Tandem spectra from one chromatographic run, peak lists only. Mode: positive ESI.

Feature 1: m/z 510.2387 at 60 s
20-100%: 465.1801	331.1306	433.1538	175.0157	387.1938	510.2406
0-20%: 117.0105	377.0912	83.0497	184.0733	466.1813	409.1159	147.0206	181.0262	275.0683	321.0289	231.0788	57.0707

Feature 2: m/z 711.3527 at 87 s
20-100%: 59.0612	711.3532
0-20%: 74.0972

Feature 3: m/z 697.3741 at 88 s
20-100%: 59.0612	697.3735
0-20%: 653.3000

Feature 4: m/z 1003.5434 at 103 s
20-100%: 659.2876	660.2908	367.2458

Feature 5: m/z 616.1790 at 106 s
20-100%: 616.1768	557.1639	89.0603	498.1507
0-20%: 133.0862	558.1662	416.2588	299.1394	499.1555	415.2540	90.0637	134.0900	177.1125	417.2609	497.1427

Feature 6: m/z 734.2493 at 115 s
20-100%: 630.1923	631.1956	557.1635
0-20%: 571.1794	498.1504	616.1783	558.1656

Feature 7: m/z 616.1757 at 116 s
20-100%: 616.1769	557.1644	498.1505
0-20%: 558.1655	499.1528

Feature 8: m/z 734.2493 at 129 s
20-100%: 630.1928	631.1965
0-20%: 557.1616	571.1799	498.1515	104.1077	558.1665

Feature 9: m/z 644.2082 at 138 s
20-100%: 299.1392	644.2079	59.0612	571.1799	300.1427	498.1492
0-20%: 572.1807	499.1563	271.1452

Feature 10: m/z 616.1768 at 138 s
20-100%: 616.1770	557.1653	498.1512
0-20%: 558.1655	499.1530	59.0612

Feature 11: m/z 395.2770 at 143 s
20-100%: 59.0612	395.2830

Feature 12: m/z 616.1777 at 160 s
20-100%: 616.1769	557.1633	498.1501
0-20%: 59.0612	102.1283	558.1646	499.1546	118.1165	581.1559	91.9357	135.8649

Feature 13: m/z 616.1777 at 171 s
20-100%: 616.1769	557.1661	498.1480
0-20%: 59.0613	558.1694	425.0764	530.7684	331.2398	184.7851	101.8687	102.9787

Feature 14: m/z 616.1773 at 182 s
20-100%: 616.1755	557.1639	498.1515
0-20%: 59.0612	558.1649	91.9299	601.4306	498.9911	263.7649	510.3089	435.1392	146.0564	260.2308	68.0582	76.0482

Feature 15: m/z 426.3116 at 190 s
20-100%: 390.3342	426.3110
0-20%: 391.3379	376.3188	88.1127

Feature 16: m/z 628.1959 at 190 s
20-100%: 91.0580	371.1016	355.0700	73.0476	285.0100	225.0430	299.0622	223.0634	359.0280	372.1024
0-20%: 167.0556	356.0700	445.1208	281.0510	300.0612	297.0831	286.0110	429.0895	283.0310	149.0454	88.1126	266.9993

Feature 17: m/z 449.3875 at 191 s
20-100%: 59.0612
0-20%: 336.3263	368.3525	404.3287	149.0236

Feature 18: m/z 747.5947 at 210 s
20-100%: 747.5925
0-20%: 219.1741	220.1774	481.3330	407.2969	59.0611	184.0739	434.2977	101.0407	463.3204	91.9362	324.1794	405.3488	475.5498	451.3300	162.1116	447.0142

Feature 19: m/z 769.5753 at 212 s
20-100%: 769.5747
0-20%: 329.2423	429.2762	463.3233	59.0612	503.3152	428.2784	430.2847	746.9810	480.8319	625.9234	330.2477	224.0890	285.0933	411.2328	205.1559	317.9554	299.8920	164.8796

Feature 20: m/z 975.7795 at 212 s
20-100%: 671.5405	672.5424	975.7823
0-20%: 327.2275	670.5433

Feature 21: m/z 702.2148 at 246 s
20-100%: 91.0580	73.0476	285.0101	299.0619	355.0703	371.1017	225.0431	359.0283	223.0637	429.0890	445.1198	167.0555
0-20%: 149.0452	356.0710	297.0826	372.1030	430.0887	281.0515	300.0621	59.0613	360.0273	286.0106

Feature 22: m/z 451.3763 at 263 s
20-100%: 59.0613	451.3761
0-20%: 60.0646	114.0917

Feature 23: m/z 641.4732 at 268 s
20-100%: 361.2327	641.4731
0-20%: 59.0613	362.2361	299.2579

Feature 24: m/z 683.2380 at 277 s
20-100%: 59.0612
0-20%: 91.0580	73.0475	429.0916	359.0281	225.0430	239.0952

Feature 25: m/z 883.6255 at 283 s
20-100%: 413.2661	493.3513	184.0738
0-20%: 414.2670	494.3548	327.2551	349.2346	486.5527	690.3076	818.0273	412.7930	125.0006	86.0974	151.1157	308.8471	327.8647	179.0316

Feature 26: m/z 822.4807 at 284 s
20-100%: 822.4826
0-20%: 184.0737	80.9487	90.9773	607.3417	125.0004	277.1834	781.5328	147.0322	356.0988	86.0972	196.9790

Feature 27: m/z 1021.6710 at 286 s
20-100%: 80.9486	493.3500	551.3108
0-20%: 494.3562	349.2341	127.1120

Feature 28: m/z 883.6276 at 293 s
20-100%: 413.2668	493.3506	184.0735
0-20%: 414.2701	494.3529	327.2541	86.0971	127.1116	301.1420	349.2346	125.0003

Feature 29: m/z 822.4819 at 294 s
20-100%: 822.4828	184.0735
0-20%: 219.1752	86.0971	91.9296	179.1077	124.9999	610.9742	543.0745	750.2231	331.1947

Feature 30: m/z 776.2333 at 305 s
20-100%: 91.0580	73.0476	299.0620	355.0701	285.0099	371.1016	359.0285	225.0431	167.0556	223.0639	445.1204	429.0890
0-20%: 149.0449	372.1029	281.0504	356.0702	503.1086	300.0623	297.0833	268.9782	184.0733	286.0097

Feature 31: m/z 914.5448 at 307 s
20-100%: 184.0736	86.0972
0-20%: 914.5486	125.0001	185.0780

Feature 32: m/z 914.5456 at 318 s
20-100%: 184.0736	86.0971
0-20%: 914.5470	125.0002	185.0777	91.9294

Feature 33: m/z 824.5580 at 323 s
20-100%: 184.0735
0-20%: 86.0971	756.5547	125.0000	788.5839

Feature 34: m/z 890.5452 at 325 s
20-100%: 184.0736	86.0971
0-20%: 890.5429	125.0000

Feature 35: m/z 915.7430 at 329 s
20-100%: 184.0737	469.3687	469.3250	86.0972
0-20%: 125.0004

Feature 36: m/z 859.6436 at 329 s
20-100%: 413.2669	184.0736
0-20%: 86.0975	414.2720	91.9296	301.1422	125.0004

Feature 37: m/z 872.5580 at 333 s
20-100%: 184.0736	86.0971
0-20%: 872.5569	125.0002

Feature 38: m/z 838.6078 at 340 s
20-100%: 184.0737
0-20%: 780.5538	86.0971	125.0000	781.5554	60.0818

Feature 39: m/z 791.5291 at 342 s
20-100%: 723.5417	540.4754	86.0970	184.0736	146.9823	664.4666	724.5408
0-20%: 541.4858

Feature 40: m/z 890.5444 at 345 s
20-100%: 184.0737
0-20%: 86.0972	890.5406	125.0004

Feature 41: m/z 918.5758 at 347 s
20-100%: 184.0736
0-20%: 86.0971	918.5810	125.0003

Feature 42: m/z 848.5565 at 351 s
20-100%: 184.0735
0-20%: 86.0971	848.5568	125.0001

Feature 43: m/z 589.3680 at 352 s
20-100%: 88.1128	521.3822	89.1160
0-20%: 522.3862	90.0920

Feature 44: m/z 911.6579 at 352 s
20-100%: 413.2670	521.3825	184.0738
0-20%: 522.3856	414.2703	301.1417	355.2847	127.1119

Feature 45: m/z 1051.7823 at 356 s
20-100%: 553.3907	313.1812
0-20%: 554.3933

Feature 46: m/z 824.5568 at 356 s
20-100%: 184.0737
0-20%: 86.0972	824.5578	125.0002

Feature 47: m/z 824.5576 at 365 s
20-100%: 184.0736
0-20%: 86.0971	824.5576	125.0001

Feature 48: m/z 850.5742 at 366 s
20-100%: 184.0737
0-20%: 86.0971	125.0002	850.5679	185.0773

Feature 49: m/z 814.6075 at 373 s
20-100%: 184.0735	756.5543
0-20%: 86.0971	125.0001	757.5587

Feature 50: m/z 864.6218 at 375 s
20-100%: 184.0736	806.5704
0-20%: 86.0972	125.0001	807.5734

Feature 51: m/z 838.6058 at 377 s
20-100%: 184.0736
0-20%: 780.5539	86.0972	125.0002	781.5599

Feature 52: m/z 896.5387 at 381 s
20-100%: 184.0737	828.5518	86.0972	146.9821
0-20%: 645.4880	125.0001	829.5542	185.0773	646.4863	769.4764	71.0738

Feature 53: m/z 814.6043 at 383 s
20-100%: 184.0736	756.5544
0-20%: 86.0971	125.0002	757.5564

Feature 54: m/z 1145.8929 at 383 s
20-100%: 584.4421	548.4654	585.4457
0-20%: 549.4683	320.2567

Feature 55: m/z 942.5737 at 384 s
20-100%: 184.0737
0-20%: 86.0971	942.5782	125.0002

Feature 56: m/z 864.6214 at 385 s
20-100%: 184.0737
0-20%: 806.5703	86.0971	125.0002	807.5737

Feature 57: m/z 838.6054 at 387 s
20-100%: 184.0736
0-20%: 780.5554	86.0971	125.0001	781.5590

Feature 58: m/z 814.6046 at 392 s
20-100%: 184.0736
0-20%: 756.5541	86.0971	125.0002	757.5571

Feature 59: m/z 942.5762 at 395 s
20-100%: 184.0737	942.5783	86.0971
0-20%: 125.0002	146.9819	805.5584

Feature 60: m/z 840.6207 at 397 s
20-100%: 184.0736
0-20%: 86.0972	782.5700	125.0002	783.5734

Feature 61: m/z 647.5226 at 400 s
20-100%: 647.5229
0-20%: 59.0612	351.2511	437.0652	352.2563	387.8802	610.9777	310.3424	89.0981	194.0523	152.1724	290.1620

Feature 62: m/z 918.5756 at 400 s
20-100%: 184.0736	86.0971
0-20%: 918.5790	125.0002

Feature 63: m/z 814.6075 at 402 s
20-100%: 184.0736
0-20%: 756.5551	86.0971	125.0001	757.5583

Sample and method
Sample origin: Homo sapiens
Study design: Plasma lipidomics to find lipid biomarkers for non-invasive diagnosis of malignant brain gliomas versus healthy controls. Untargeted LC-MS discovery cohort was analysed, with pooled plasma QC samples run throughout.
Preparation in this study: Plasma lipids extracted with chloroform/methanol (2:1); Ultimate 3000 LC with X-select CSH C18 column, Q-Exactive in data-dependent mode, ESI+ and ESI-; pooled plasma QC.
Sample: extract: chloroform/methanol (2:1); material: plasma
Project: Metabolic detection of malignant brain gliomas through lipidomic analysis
